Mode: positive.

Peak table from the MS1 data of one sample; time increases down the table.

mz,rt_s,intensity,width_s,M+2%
290.639,389,5.4e3,3,-
460.500,389,4.5e3,2,-
415.192,389,4.1e3,3,-
728.930,389,3.9e3,2,-
373.873,389,3.8e3,3,-
417.236,389,2.0e4,3,-
474.229,389,1.9e4,4,-
521.326,389,1.6e4,2,-
439.896,389,1.1e4,2,-
479.802,389,1.0e4,2,-
494.218,389,9.3e3,3,47
476.746,389,7.8e3,3,-
395.257,389,6.1e3,2,-
507.286,389,5.8e3,4,-
449.783,389,5.2e3,3,-
870.488,389,4.8e3,2,-
897.555,389,4.7e3,2,46
506.277,389,1.3e4,4,-
566.312,389,9.5e3,4,-
552.320,389,4.8e3,4,-
331.126,389,3.8e3,5,-
539.240,390,9.3e3,3,-
445.267,390,6.8e3,2,-
269.660,390,4.0e3,3,-
645.276,390,4.0e3,4,-
302.634,390,3.7e3,4,-
513.280,390,1.0e4,3,-
562.243,390,6.3e3,8,-
530.324,390,1.1e4,3,-
525.300,390,1.0e4,7,-
564.296,390,4.4e3,4,-
321.211,391,2.0e4,3,-
332.332,391,1.8e4,1,-
198.939,391,1.5e4,1,-
338.343,391,1.3e4,2,-
101.949,391,1.2e4,2,-
151.034,391,9.3e3,11,-
231.908,391,9.2e3,2,-
77.039,391,5.5e3,1,-
167.989,391,4.9e3,7,-
548.374,391,8.1e3,3,-
327.291,391,5.8e3,3,-
448.342,391,4.2e3,5,-
594.350,391,1.9e4,2,-
468.308,391,1.3e4,5,-
503.294,391,1.1e4,2,-
494.317,391,6.5e3,14,-
459.243,391,6.0e3,4,-
472.356,391,4.5e3,3,-
570.354,391,3.7e3,2,-
518.257,392,3.1e4,4,-
480.530,392,2.7e4,3,-
300.992,392,1.0e4,4,15
305.662,392,8.8e3,3,-
301.609,392,4.0e3,4,-
279.092,392,1.1e4,19,-
363.318,392,6.4e3,3,-
400.303,392,5.6e3,15,-
414.357,393,1.1e4,4,-
274.656,393,8.9e3,6,-
406.273,393,2.0e4,3,-
259.150,393,5.1e3,3,-
281.662,393,5.1e3,3,-
273.166,393,4.1e3,3,-
383.406,393,1.2e4,2,-
399.176,393,1.2e4,3,-
435.285,393,8.9e3,21,-
508.301,393,4.6e3,3,-
305.248,393,3.6e3,2,-
411.093,393,1.8e4,3,22
301.141,393,6.1e3,5,-
371.101,393,4.9e3,3,-
355.067,393,4.3e3,3,-
421.231,393,3.8e3,11,-
236.999,393,3.6e3,4,-
465.280,394,1.7e4,2,-
637.263,394,5.8e3,5,-
621.294,394,5.6e3,4,-
790.555,394,3.5e3,26,-
342.336,394,1.2e4,3,-
167.013,394,9.5e3,31,-
272.936,394,4.7e3,6,-
319.135,394,4.3e3,7,-
491.249,395,3.7e3,7,-
128.019,395,6.4e3,31,-
255.945,395,7.9e3,4,-
326.377,396,1.1e4,3,-
546.277,396,4.3e3,6,-
621.302,396,4.2e3,4,-
627.529,396,4.9e3,3,-
489.360,396,7.3e3,35,-
461.233,396,5.4e3,3,-
824.532,397,4.0e3,3,-
143.996,397,1.3e4,31,-
565.251,397,4.2e3,4,-
440.409,397,1.3e4,3,-
270.609,397,4.9e3,4,-
464.532,398,3.0e4,3,-
273.667,398,2.6e4,3,-
502.262,398,2.4e4,3,-
